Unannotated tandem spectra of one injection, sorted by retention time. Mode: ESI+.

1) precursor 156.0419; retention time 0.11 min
| m/z | rel. int. |
|---|---|
| 72.9374 | 59 |
| 74.0967 | 11 |
| 90.9477 | 22 |
| 108.9583 | 8 |
| 113.9637 | 100 |
| 114.9481 | 4 |
| 114.9658 | 7 |
| 115.9639 | 5 |
| 126.9556 | 4 |
| 130.0628 | 7 |
| 131.9742 | 58 |
| 132.9589 | 9 |
| 132.9760 | 4 |
| 150.9691 | 2 |
| 156.0421 | 59 |

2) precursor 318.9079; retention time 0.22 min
| m/z | rel. int. |
|---|---|
| 90.9767 | 100 |
| 204.9572 | 19 |
| 206.0060 | 3 |
| 207.0027 | 4 |
| 216.9859 | 5 |
| 229.0050 | 6 |
| 230.0056 | 32 |
| 231.0023 | 56 |
| 234.9973 | 3 |
| 242.0056 | 21 |
| 243.0024 | 34 |
| 248.0165 | 7 |
| 249.0126 | 13 |
| 260.0157 | 8 |
| 261.0125 | 11 |
| 272.0164 | 4 |
| 273.0142 | 4 |
| 291.0220 | 4 |

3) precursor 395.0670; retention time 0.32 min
| m/z | rel. int. |
|---|---|
| 119.0189 | 11 |
| 143.0189 | 11 |
| 145.0346 | 18 |
| 159.0502 | 15 |
| 161.0295 | 11 |
| 169.0346 | 72 |
| 171.0503 | 15 |
| 181.0345 | 20 |
| 187.0452 | 66 |
| 189.0243 | 19 |
| 199.0452 | 27 |
| 213.0245 | 20 |
| 225.0244 | 11 |
| 231.0351 | 31 |
| 257.0139 | 11 |
| 275.0246 | 100 |
| 287.0244 | 43 |
| 293.0353 | 13 |

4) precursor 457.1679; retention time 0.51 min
| m/z | rel. int. |
|---|---|
| 70.0656 | 50 |
| 111.0440 | 54 |
| 113.0206 | 72 |
| 185.0424 | 100 |
| 317.0855 | 88 |
| 325.0883 | 73 |
| 383.1321 | 85 |
| 385.6967 | 58 |
| 449.2416 | 48 |

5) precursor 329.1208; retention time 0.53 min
| m/z | rel. int. |
|---|---|
| 70.0655 | 10 |
| 97.0648 | 5 |
| 99.0439 | 4 |
| 130.9794 | 4 |
| 167.0336 | 5 |
| 181.0491 | 8 |
| 196.1086 | 4 |
| 223.7648 | 5 |
| 253.2298 | 4 |
| 265.8549 | 4 |
| 271.9087 | 4 |
| 272.0324 | 4 |
| 311.1119 | 5 |
| 322.0299 | 5 |
| 329.1209 | 100 |

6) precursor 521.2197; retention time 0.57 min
| m/z | rel. int. |
|---|---|
| 113.8385 | 1 |
| 218.2035 | 1 |
| 326.1373 | 2 |
| 389.1762 | 2 |
| 405.1354 | 2 |
| 521.2209 | 100 |

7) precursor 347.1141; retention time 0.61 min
| m/z | rel. int. |
|---|---|
| 90.9477 | 2 |
| 123.0439 | 3 |
| 130.9791 | 38 |
| 146.9737 | 21 |
| 148.9896 | 45 |
| 164.9850 | 3 |
| 187.0050 | 12 |
| 189.0211 | 4 |
| 205.0159 | 38 |
| 207.0316 | 100 |
| 213.0209 | 20 |
| 215.0907 | 6 |
| 231.0308 | 13 |
| 233.0706 | 2 |
| 246.1348 | 2 |
| 303.0878 | 12 |

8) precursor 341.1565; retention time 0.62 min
| m/z | rel. int. |
|---|---|
| 70.0654 | 3 |
| 165.0545 | 3 |
| 187.0044 | 3 |
| 208.0844 | 7 |
| 215.0590 | 11 |
| 298.7812 | 3 |
| 323.1111 | 4 |
| 323.1454 | 10 |
| 341.1576 | 100 |

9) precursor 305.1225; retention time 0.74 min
| m/z | rel. int. |
|---|---|
| 60.0559 | 6 |
| 97.0278 | 4 |
| 123.0446 | 7 |
| 151.0388 | 7 |
| 152.0427 | 9 |
| 165.0546 | 19 |
| 228.0666 | 17 |
| 259.1152 | 7 |
| 287.1147 | 18 |
| 305.1237 | 100 |

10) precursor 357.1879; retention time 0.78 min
| m/z | rel. int. |
|---|---|
| 66.0179 | 6 |
| 111.1360 | 7 |
| 119.0979 | 6 |
| 123.0435 | 8 |
| 137.0598 | 8 |
| 188.0354 | 7 |
| 229.1502 | 7 |
| 357.1894 | 100 |

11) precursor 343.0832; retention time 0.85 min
| m/z | rel. int. |
|---|---|
| 125.0964 | 7 |
| 144.9944 | 8 |
| 169.0311 | 8 |
| 181.0499 | 16 |
| 197.0264 | 6 |
| 199.0642 | 5 |
| 201.0065 | 2 |
| 215.0367 | 100 |
| 216.0405 | 3 |
| 217.0750 | 7 |
| 218.9959 | 5 |
| 233.0469 | 3 |

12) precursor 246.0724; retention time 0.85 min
| m/z | rel. int. |
|---|---|
| 56.9652 | 8 |
| 84.9597 | 9 |
| 125.0962 | 2 |
| 127.0065 | 2 |
| 141.0226 | 2 |
| 145.0171 | 3 |
| 147.0328 | 3 |
| 159.0331 | 7 |
| 173.0482 | 5 |
| 187.0963 | 3 |
| 199.0641 | 79 |
| 200.0677 | 13 |
| 217.0750 | 100 |
| 218.0782 | 18 |
| 227.0593 | 19 |
| 228.0631 | 3 |
| 235.0853 | 6 |
| 246.0731 | 6 |

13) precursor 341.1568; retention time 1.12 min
| m/z | rel. int. |
|---|---|
| 61.9409 | 2 |
| 63.9738 | 2 |
| 76.0092 | 2 |
| 91.9273 | 2 |
| 244.0869 | 3 |
| 262.0586 | 4 |
| 287.0453 | 2 |
| 323.1481 | 13 |
| 334.1424 | 3 |
| 338.9962 | 3 |
| 341.1576 | 100 |

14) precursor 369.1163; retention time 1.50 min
| m/z | rel. int. |
|---|---|
| 78.9847 | 7 |
| 123.0797 | 9 |
| 165.0900 | 10 |
| 255.0319 | 100 |
| 264.0602 | 13 |
| 337.0910 | 39 |
| 366.2633 | 9 |
| 369.1178 | 76 |

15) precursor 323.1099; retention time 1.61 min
| m/z | rel. int. |
|---|---|
| 166.9533 | 3 |
| 181.0495 | 3 |
| 201.1869 | 3 |
| 216.2560 | 3 |
| 304.1468 | 11 |
| 305.1381 | 13 |
| 323.1102 | 100 |

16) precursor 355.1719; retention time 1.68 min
| m/z | rel. int. |
|---|---|
| 74.9839 | 3 |
| 139.0384 | 5 |
| 139.8875 | 3 |
| 179.8276 | 4 |
| 181.0497 | 49 |
| 186.0932 | 4 |
| 205.0478 | 4 |
| 238.9635 | 5 |
| 250.0814 | 18 |
| 279.9660 | 5 |
| 294.9919 | 12 |
| 323.1116 | 6 |
| 337.1269 | 5 |
| 355.1739 | 100 |

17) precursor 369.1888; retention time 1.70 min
| m/z | rel. int. |
|---|---|
| 200.1792 | 3 |
| 286.0379 | 3 |
| 339.1004 | 3 |
| 369.1892 | 100 |

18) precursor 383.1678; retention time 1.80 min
| m/z | rel. int. |
|---|---|
| 51.9469 | 3 |
| 91.9271 | 5 |
| 207.9759 | 4 |
| 215.8339 | 4 |
| 300.7426 | 4 |
| 325.8416 | 4 |
| 383.1664 | 100 |

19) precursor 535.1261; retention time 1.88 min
| m/z | rel. int. |
|---|---|
| 137.0598 | 100 |
| 205.0469 | 12 |
| 233.0107 | 38 |
| 487.1042 | 9 |

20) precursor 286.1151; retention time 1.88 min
| m/z | rel. int. |
|---|---|
| 104.1069 | 5 |
| 137.0598 | 3 |
| 151.0386 | 4 |
| 161.0600 | 24 |
| 162.0636 | 4 |
| 165.0697 | 4 |
| 193.0656 | 7 |
| 210.0674 | 5 |
| 221.0605 | 18 |
| 222.0634 | 5 |
| 225.0914 | 55 |
| 226.0947 | 17 |
| 238.0624 | 4 |
| 253.0861 | 100 |
| 254.0899 | 36 |
| 267.1566 | 9 |
| 270.0883 | 4 |
| 286.1144 | 20 |

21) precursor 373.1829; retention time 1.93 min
| m/z | rel. int. |
|---|---|
| 89.0596 | 6 |
| 123.0440 | 6 |
| 137.0593 | 5 |
| 141.8991 | 5 |
| 147.0421 | 12 |
| 151.0389 | 6 |
| 181.0493 | 8 |
| 258.9254 | 7 |
| 314.0244 | 9 |
| 327.0339 | 10 |
| 327.0840 | 7 |
| 373.1819 | 100 |

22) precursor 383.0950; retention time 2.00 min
| m/z | rel. int. |
|---|---|
| 91.9295 | 2 |
| 204.1683 | 2 |
| 234.0471 | 2 |
| 241.0174 | 2 |
| 330.4034 | 2 |
| 383.0954 | 100 |

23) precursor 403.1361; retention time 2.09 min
| m/z | rel. int. |
|---|---|
| 81.0700 | 2 |
| 102.0915 | 2 |
| 123.0441 | 2 |
| 123.1170 | 17 |
| 126.1085 | 2 |
| 131.0669 | 2 |
| 137.0598 | 3 |
| 145.0499 | 15 |
| 146.0525 | 2 |
| 175.9310 | 2 |
| 200.0984 | 2 |
| 202.1074 | 64 |
| 203.1105 | 9 |
| 233.0448 | 2 |
| 403.1369 | 100 |

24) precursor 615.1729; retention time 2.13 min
| m/z | rel. int. |
|---|---|
| 137.0485 | 4 |
| 185.1664 | 4 |
| 208.2637 | 4 |
| 241.0158 | 100 |
| 259.0260 | 81 |
| 277.0381 | 8 |
| 285.0430 | 17 |
| 403.0663 | 13 |
| 446.4821 | 4 |
| 453.1202 | 50 |

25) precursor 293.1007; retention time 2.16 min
| m/z | rel. int. |
|---|---|
| 85.0286 | 13 |
| 191.0704 | 20 |
| 204.0790 | 17 |
| 205.0856 | 14 |
| 206.0574 | 35 |
| 207.0648 | 14 |
| 208.0730 | 13 |
| 220.0735 | 13 |
| 221.0809 | 70 |
| 223.0971 | 13 |
| 233.0812 | 33 |
| 235.0970 | 13 |
| 247.0963 | 24 |
| 249.0755 | 26 |
| 251.0912 | 17 |
| 262.0835 | 28 |
| 275.0911 | 28 |
| 293.1003 | 100 |

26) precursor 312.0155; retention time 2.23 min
| m/z | rel. int. |
|---|---|
| 181.0494 | 6 |
| 183.0802 | 4 |
| 197.0806 | 4 |
| 208.9892 | 3 |
| 211.0754 | 100 |
| 212.0788 | 26 |
| 225.0912 | 10 |
| 227.0001 | 6 |
| 251.1071 | 6 |
| 253.0860 | 21 |
| 254.0895 | 6 |
| 255.0314 | 17 |
| 256.0345 | 4 |
| 268.0262 | 5 |
| 269.1172 | 4 |
| 275.1074 | 5 |
| 294.0055 | 3 |
| 312.0168 | 6 |

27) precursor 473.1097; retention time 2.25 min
| m/z | rel. int. |
|---|---|
| 194.9741 | 4 |
| 208.9892 | 6 |
| 225.0212 | 3 |
| 237.0202 | 5 |
| 239.0001 | 5 |
| 255.0315 | 94 |
| 256.0349 | 7 |
| 310.0486 | 10 |
| 311.0573 | 100 |
| 312.0607 | 7 |
| 329.0670 | 7 |

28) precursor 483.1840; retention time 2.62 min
| m/z | rel. int. |
|---|---|
| 81.0334 | 1 |
| 99.0437 | 2 |
| 123.0437 | 2 |
| 127.0387 | 6 |
| 137.0598 | 31 |
| 138.0632 | 16 |
| 167.0699 | 2 |
| 181.0857 | 1 |
| 184.0728 | 5 |
| 265.0855 | 2 |
| 266.0878 | 5 |
| 285.1109 | 1 |
| 286.1135 | 2 |
| 287.1193 | 1 |
| 297.1109 | 2 |
| 298.1137 | 5 |
| 316.1235 | 2 |
| 483.1819 | 100 |

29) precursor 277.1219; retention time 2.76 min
| m/z | rel. int. |
|---|---|
| 93.0699 | 3 |
| 107.0491 | 3 |
| 107.0853 | 2 |
| 125.0597 | 3 |
| 149.0961 | 3 |
| 151.0390 | 3 |
| 190.1311 | 4 |
| 191.1066 | 3 |
| 231.1175 | 9 |
| 235.0758 | 3 |
| 236.0834 | 5 |
| 244.0878 | 3 |
| 249.0913 | 25 |
| 249.1277 | 9 |
| 259.1126 | 23 |
| 260.1150 | 3 |
| 262.0989 | 9 |
| 277.1252 | 100 |

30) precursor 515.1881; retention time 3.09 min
| m/z | rel. int. |
|---|---|
| 70.0653 | 2 |
| 91.9284 | 3 |
| 137.0602 | 14 |
| 149.0597 | 26 |
| 151.0391 | 44 |
| 151.0755 | 3 |
| 167.0699 | 3 |
| 177.0547 | 82 |
| 178.0576 | 8 |
| 179.0705 | 2 |
| 181.0495 | 18 |
| 213.0912 | 4 |
| 241.0860 | 3 |
| 271.0957 | 5 |
| 273.1114 | 22 |
| 299.0900 | 9 |
| 301.1061 | 10 |
| 515.1883 | 100 |

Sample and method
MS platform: Q Exactive
Method: C18 RP-UHPLC Q Exactive positive
Run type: blank
Dataset: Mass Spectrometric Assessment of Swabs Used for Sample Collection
